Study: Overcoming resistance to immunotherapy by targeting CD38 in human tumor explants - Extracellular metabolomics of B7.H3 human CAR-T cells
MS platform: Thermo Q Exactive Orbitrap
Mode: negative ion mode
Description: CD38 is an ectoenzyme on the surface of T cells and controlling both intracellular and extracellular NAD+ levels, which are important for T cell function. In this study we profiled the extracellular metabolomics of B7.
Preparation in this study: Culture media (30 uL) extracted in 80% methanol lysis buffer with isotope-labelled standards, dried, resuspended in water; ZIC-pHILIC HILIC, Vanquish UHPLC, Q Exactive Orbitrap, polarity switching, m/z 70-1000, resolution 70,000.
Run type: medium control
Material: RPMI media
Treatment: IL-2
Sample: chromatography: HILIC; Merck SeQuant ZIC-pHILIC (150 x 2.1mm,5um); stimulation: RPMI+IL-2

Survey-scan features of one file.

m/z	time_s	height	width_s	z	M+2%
377.017	627	7.0e5	13	-	-
395.027	627	6.8e5	9	-	-
293.996	627	6.5e5	18	-	-
213.001	627	6.0e5	18	-	-
362.041	627	4.6e5	18	-	-
418.043	627	3.8e5	13	-	-
488.022	627	3.4e5	13	-	-
306.968	627	2.9e5	13	-	-
312.007	627	2.7e5	12	-	-
168.954	627	2.5e5	16	-	-
173.957	627	2.4e5	63	-	-
366.989	627	2.4e5	9	-	-
378.035	627	1.9e5	23	-	-
343.028	628	1.2e6	17	1	-
505.030	628	1.0e6	12	1	-
319.047	628	4.9e5	12	-	-
251.017	628	4.1e5	17	-	-
421.002	628	3.8e5	15	-	-
486.023	628	3.6e5	16	-	-
299.038	628	3.5e5	16	-	-
655.059	628	3.0e5	9	-	-
304.989	628	3.0e5	12	-	-
346.046	628	2.8e5	15	-	-
599.019	628	2.6e5	9	-	-
380.052	628	2.4e5	20	-	-
263.017	628	2.3e5	16	-	-
293.012	628	2.0e5	16	-	-
317.050	628	2.0e5	25	-	-
217.016	629	1.8e6	17	1	-
405.028	629	1.6e6	17	-	-
502.979	629	9.4e5	13	1	-
147.023	629	6.3e5	13	-	-
129.014	629	5.5e5	9	-	-
216.019	629	5.4e5	16	-	-
250.986	629	4.7e5	17	-	-
146.975	629	3.8e5	20	-	-
116.983	629	3.5e5	25	-	-
439.012	629	3.2e5	13	-	-
188.986	629	3.1e5	16	-	-
601.070	629	2.9e5	14	-	-
235.026	629	2.7e5	10	-	-
504.034	629	2.6e5	13	-	-
206.996	629	2.4e5	17	-	-
193.023	630	1.9e6	21	-	-
487.020	630	1.4e6	17	-	-
313.003	630	9.4e5	18	-	-
245.030	630	9.1e5	13	-	-
580.258	630	5.8e5	75	-	-
173.026	630	4.1e5	18	-	-
558.062	630	4.0e5	10	-	-
129.026	630	2.7e5	14	-	-
617.030	630	2.6e5	9	-	-
435.058	630	2.3e5	16	-	-
523.040	630	2.3e5	10	-	-
71.014	631	1.9e6	13	-	-
520.990	631	6.2e5	13	-	-
228.051	631	5.4e5	12	-	-
208.046	631	4.5e5	16	-	-
461.023	631	3.1e5	15	-	-
253.049	631	2.1e5	8	-	-
387.053	633	6.8e5	8	-	-
74.007	633	3.6e5	5	-	-
294.082	633	3.4e5	10	-	-
191.035	633	2.6e5	13	-	-
190.948	633	2.1e5	21	-	-
310.988	633	2.0e5	6	-	-
443.013	634	1.7e6	13	1	-
453.025	634	1.2e6	8	1	-
501.022	634	8.6e5	6	-	-
399.041	634	6.3e5	12	-	-
471.036	634	5.4e5	8	-	-
369.043	634	4.2e5	8	-	-
475.007	634	3.9e5	5	-	-
391.011	634	3.9e5	7	-	-
276.972	634	3.4e5	7	-	-
209.019	634	3.0e5	18	-	-
667.034	634	2.8e5	7	-	-
251.003	634	2.7e5	24	-	-
190.982	634	2.7e5	18	-	-
446.074	634	2.4e5	13	-	-
243.007	634	2.1e5	9	-	-
130.998	635	1.1e6	21	-	-
403.061	635	9.6e5	17	-	-
431.043	635	8.9e5	8	1	-
191.027	635	7.8e5	18	-	-
108.045	635	5.3e5	20	-	-
129.023	635	4.4e5	17	-	-
413.033	635	4.1e5	7	-	-
417.051	635	4.0e5	9	-	-
440.997	635	3.7e5	9	-	-
265.056	635	3.3e5	16	-	-
228.996	635	3.2e5	10	-	-
449.053	635	2.9e5	8	-	-
421.023	635	2.4e5	9	-	-
153.980	635	2.1e5	8	-	-
100.988	635	2.0e5	16	-	-
325.053	635	1.9e5	7	-	-
240.014	636	8.7e5	13	-	-
147.036	636	6.2e5	7	-	-
129.014	636	5.1e5	14	-	-
86.025	636	4.0e5	13	-	-
117.997	636	3.9e5	9	-	-
122.008	636	3.6e5	9	-	-
439.029	636	3.2e5	7	-	-
341.072	636	3.2e5	22	-	-
131.994	636	2.1e5	7	-	-
247.030	637	2.3e6	10	-	-
424.041	637	1.9e6	14	-	-
73.029	637	1.7e6	31	-	-
358.975	637	1.1e6	6	-	-
330.952	637	7.2e5	8	-	-
310.978	637	4.9e5	7	-	-
175.984	637	4.3e5	13	-	-
397.043	637	4.2e5	22	-	-
74.025	637	3.4e5	31	-	-
121.016	637	2.6e5	7	-	-
249.026	637	2.5e5	7	-	-
379.032	638	8.8e5	23	-	-
423.022	638	7.9e5	6	-	-
230.967	638	4.4e5	6	-	-
374.959	638	3.8e5	10	-	-
408.955	638	3.6e5	7	-	-
366.974	638	2.8e5	6	-	-
168.066	638	2.2e5	9	-	-
394.040	638	2.1e5	20	-	-
154.051	638	2.0e5	32	-	-
364.040	638	2.0e5	6	-	-
295.986	640	7.2e5	12	-	-
304.991	640	7.1e5	9	-	-
242.030	640	5.2e5	9	-	-
492.935	640	3.0e5	16	-	-
258.061	640	2.2e5	12	-	-
314.992	641	8.1e5	23	-	-
176.926	641	7.3e5	10	-	-
88.988	641	7.1e5	34	-	-
393.963	641	5.9e5	7	-	-
312.977	641	5.6e5	6	-	-
136.962	641	4.3e5	29	-	-
434.970	641	3.5e5	7	-	-
96.965	642	8.8e5	10	-	-
96.963	642	4.3e5	10	-	-
154.998	642	4.1e5	8	-	-
298.857	642	3.0e5	13	-	-
426.818	642	2.9e5	6	-	-
706.815	642	2.8e5	13	-	-
314.892	642	2.4e5	12	-	-
96.973	643	2.2e6	13	-	-
488.876	643	2.1e6	13	-	-
132.946	643	1.3e6	12	-	-
96.944	643	7.9e5	10	-	-
428.856	643	6.5e5	16	-	-
245.006	643	6.5e5	9	-	-
232.902	643	6.5e5	14	-	-
634.746	643	6.0e5	8	-	-
96.995	643	5.7e5	9	-	-
608.835	643	5.7e5	15	-	-
410.919	643	4.1e5	8	-	-
245.971	643	3.4e5	13	-	-
386.973	643	2.4e5	8	-	-
880.788	643	2.3e5	8	-	-
274.140	643	2.3e5	9	-	-
216.916	643	2.2e5	14	-	-
198.917	644	1.7e6	16	-	-
586.853	644	1.2e6	12	-	-
397.889	644	1.1e6	13	-	-
330.879	644	8.7e5	13	-	-
732.723	644	7.4e5	9	-	-
175.946	644	6.3e5	12	-	-
618.786	644	6.2e5	9	-	-
684.833	644	6.1e5	12	-	-
127.051	644	5.3e5	39	-	-
432.856	644	4.5e5	12	-	-
526.832	644	2.7e5	12	-	-
316.909	644	2.5e5	13	-	-
716.764	644	2.2e5	12	-	-
316.868	645	1.5e6	9	-	-
140.976	645	1.0e6	12	-	-
652.757	645	8.3e5	9	-	-
202.932	645	8.1e5	7	-	-
436.827	645	6.3e5	17	-	-
300.909	645	5.0e5	13	-	-
554.779	645	4.2e5	9	-	-
538.818	645	4.2e5	14	-	-
237.902	645	3.3e5	9	-	-
172.025	645	3.2e5	10	-	-
495.866	645	2.9e5	15	-	-
139.980	645	2.8e5	10	-	-
112.999	645	2.5e5	12	-	-
133.014	646	2.0e6	3	-	-
314.880	646	1.5e6	9	-	-
510.859	646	1.2e6	15	-	-
496.862	646	1.0e6	15	-	-
394.846	646	9.7e5	9	-	-
474.812	646	6.9e5	9	-	-
360.875	646	5.1e5	7	-	-
782.810	646	4.5e5	7	-	-
134.943	646	4.2e5	14	-	-
156.936	646	4.0e5	9	-	-
256.909	646	3.6e5	10	-	-
122.966	646	2.8e5	16	-	-
220.942	646	2.6e5	9	-	-
256.236	646	2.4e5	35	-	-
806.757	646	2.1e5	9	-	-
176.922	646	2.1e5	9	-	-
96.966	648	1.7e6	9	-	-
103.003	648	9.4e5	12	-	-
255.912	648	7.6e5	9	-	-
234.913	648	6.9e5	14	-	-
371.025	648	5.1e5	15	-	-
296.869	648	4.7e5	10	-	-
296.894	648	3.2e5	17	-	-
176.950	648	2.7e5	5	-	-
256.917	648	2.6e5	14	-	-
205.035	648	2.5e5	21	-	-
127.003	649	6.9e5	23	-	-
236.041	649	4.0e5	12	-	-
200.943	649	2.8e5	31	-	-
143.107	649	2.8e5	272	-	-
280.909	649	2.6e5	28	-	-
612.802	649	2.1e5	7	-	-
109.040	649	2.0e5	50	-	-
118.951	650	8.1e5	28	-	-
632.782	650	4.7e5	9	-	-
333.059	650	3.5e5	10	-	-
358.886	650	2.1e5	28	-	-
160.025	650	2.0e5	21	-	-
175.024	651	4.8e5	23	-	-
142.014	651	3.4e5	10	-	-
135.945	652	2.0e6	20	1	38
274.980	652	1.0e6	15	-	-
362.005	652	9.1e5	9	-	-
534.803	652	8.6e5	20	-	-
281.970	652	7.6e5	10	-	-
363.037	652	6.1e5	17	-	-
332.030	652	5.5e5	8	-	-
381.048	652	4.7e5	21	-	-
380.943	652	4.4e5	10	-	-
189.004	652	4.4e5	10	-	-
630.819	652	3.7e5	10	-	-
274.025	652	2.4e5	5	-	-
728.796	652	2.4e5	9	-	-
177.040	652	2.4e5	17	-	-
107.023	652	2.1e5	17	-	-
230.991	652	2.1e5	8	-	-
206.030	652	2.0e5	10	-	-
376.020	653	2.2e6	9	-	-
333.027	653	1.9e6	8	1	-
349.021	653	1.8e6	12	1	-
394.031	653	1.8e6	9	-	-
275.021	653	8.5e5	7	-	-
318.015	653	8.1e5	8	-	-
348.025	653	6.6e5	7	-	-
221.060	653	5.8e5	8	-	-
458.852	653	5.6e5	20	-	-
532.840	653	5.5e5	13	-	-
350.041	653	4.7e5	8	-	-
179.049	653	4.7e5	9	-	-
215.032	653	4.5e5	14	-	-
365.016	653	4.3e5	10	-	-
369.031	653	3.5e5	16	-	-
410.954	653	3.3e5	8	-	-
396.903	653	3.1e5	12	-	-
425.074	653	2.5e5	13	-	-
730.760	653	2.5e5	5	-	-
518.844	653	2.5e5	8	-	-
491.048	653	2.2e5	7	-	-
247.026	653	2.2e5	7	-	-
273.072	653	1.9e5	10	-	-
351.037	655	1.8e6	8	1	-
441.069	655	8.9e5	12	-	-
238.976	655	6.6e5	8	-	-
323.061	655	6.3e5	16	-	-
127.003	655	5.7e5	15	-	-
305.032	655	4.3e5	10	-	-
205.052	655	4.3e5	12	-	-
428.028	655	2.3e5	9	-	-
203.000	655	2.3e5	12	-	-
440.072	655	2.3e5	10	-	-
279.072	656	1.5e6	13	1	-
429.024	656	6.9e5	9	1	-
285.018	656	6.2e5	10	-	-
193.035	656	5.0e5	21	-	-
201.037	656	4.8e5	9	-	-
283.029	656	4.3e5	12	-	-
293.068	656	3.2e5	7	-	-
511.110	656	3.0e5	14	-	-
221.012	656	2.6e5	7	-	-
509.058	656	2.5e5	10	-	-
355.015	656	2.3e5	9	-	-
356.861	656	2.1e5	16	-	-
393.047	656	2.0e5	21	-	-
316.954	656	2.0e5	12	-	-
412.969	656	1.9e5	21	-	-
548.814	656	1.9e5	7	-	-
364.057	657	1.9e6	7	-	-
379.068	657	1.1e6	8	-	-
196.894	657	1.1e6	14	-	-
200.986	657	9.1e5	9	-	-
299.014	657	7.8e5	12	-	-
321.063	657	7.0e5	7	-	-
434.864	657	4.2e5	12	-	-
159.030	657	4.1e5	20	-	-
298.926	657	3.4e5	10	-	-
345.057	657	3.3e5	9	-	-
396.082	657	3.3e5	9	-	-
378.886	657	3.2e5	19	-	-
261.061	657	2.5e5	13	-	-
187.024	657	2.4e5	17	-	-
236.987	657	2.2e5	8	-	-
140.983	658	1.6e6	10	-	-
397.079	658	1.1e6	10	1	-
170.993	658	7.5e5	12	-	-
141.019	658	6.0e5	23	-	-
360.944	658	4.3e5	10	-	-
336.886	658	3.7e5	15	-	-
293.051	658	3.4e5	12	-	-
91.040	658	3.4e5	429	-	-
378.072	658	3.2e5	10	-	-
259.045	658	3.2e5	13	-	-
230.996	658	3.1e5	10	-	-
80.965	658	2.4e5	91	-	-
407.083	658	2.1e5	15	-	-
105.015	658	2.1e5	17	-	-
261.007	659	1.8e6	10	1	-
106.022	659	8.4e5	19	-	-
302.051	659	7.4e5	36	1	-
316.937	659	7.0e5	9	-	-
142.998	659	6.4e5	13	-	-
469.203	659	6.2e5	13	-	-
461.057	659	5.1e5	12	-	-
124.988	659	2.9e5	10	-	-
144.066	659	2.6e5	45	-	-
243.014	659	2.6e5	10	-	-
351.074	659	2.5e5	13	-	-
727.067	659	2.4e5	8	-	-
229.035	659	2.3e5	14	-	-
170.997	659	2.2e5	19	-	-
411.059	659	2.0e5	14	-	-
629.089	660	1.0e6	12	-	-
330.952	660	4.4e5	13	-	-
749.050	660	3.5e5	8	-	-
374.959	660	3.2e5	8	-	-
366.974	660	2.8e5	9	-	-
367.068	660	2.7e5	10	-	-
186.004	660	2.5e5	8	-	-
431.046	660	2.3e5	14	-	-
261.024	660	2.3e5	21	-	-
294.993	660	2.2e5	14	-	-
449.074	660	2.0e5	10	-	-
281.051	660	1.9e5	12	-	-
185.009	662	7.9e5	12	-	-
651.071	662	5.3e5	10	-	-
257.030	662	4.3e5	13	-	-
394.067	662	3.3e5	13	-	-
284.041	662	3.0e5	9	-	-
126.019	662	2.1e5	24	-	-
531.110	663	2.0e6	10	1	-
395.063	663	1.3e6	13	1	-
245.030	663	1.0e6	12	-	-
319.030	663	9.2e5	10	-	-
455.115	663	6.1e5	12	-	-
252.924	663	5.3e5	28	-	-
307.030	663	3.3e5	12	-	-
467.084	663	2.7e5	12	-	-
337.057	663	2.4e5	9	-	-
335.140	663	2.4e5	5	-	-
249.061	663	2.3e5	14	-	-
213.040	663	2.3e5	10	-	-
312.891	663	2.1e5	8	-	-
171.030	663	1.9e5	16	-	-
477.069	664	1.6e6	10	1	-
146.993	664	8.2e5	7	-	-
149.009	664	6.9e5	9	-	-
553.092	664	5.2e5	10	-	-
247.045	664	4.7e5	10	-	-
156.077	664	2.0e5	17	-	-
131.082	665	2.2e6	13	-	-
217.035	665	1.0e6	12	-	-
424.041	665	8.2e5	7	-	-
267.107	665	6.8e5	12	-	-
671.322	665	5.0e5	8	1	-
476.072	665	4.5e5	9	-	-
439.130	665	4.2e5	14	-	-
201.004	665	4.0e5	13	-	-
353.053	665	3.3e5	12	-	-
867.279	665	2.6e5	7	-	-
371.134	665	2.4e5	12	-	-
321.026	665	2.3e5	36	-	-
287.135	665	2.3e5	12	-	-
260.909	665	2.1e5	21	-	-
361.153	665	1.9e5	9	-	-
392.015	666	1.8e6	14	-	-
406.031	666	1.3e6	18	-	-
769.301	666	3.8e5	8	-	-
311.062	666	2.3e5	12	-	-
275.135	667	2.3e5	15	-	-
135.024	668	1.5e6	7	-	-
135.023	668	3.9e5	15	-	-
543.178	670	1.9e6	10	1	-
307.047	670	1.4e6	14	-	-
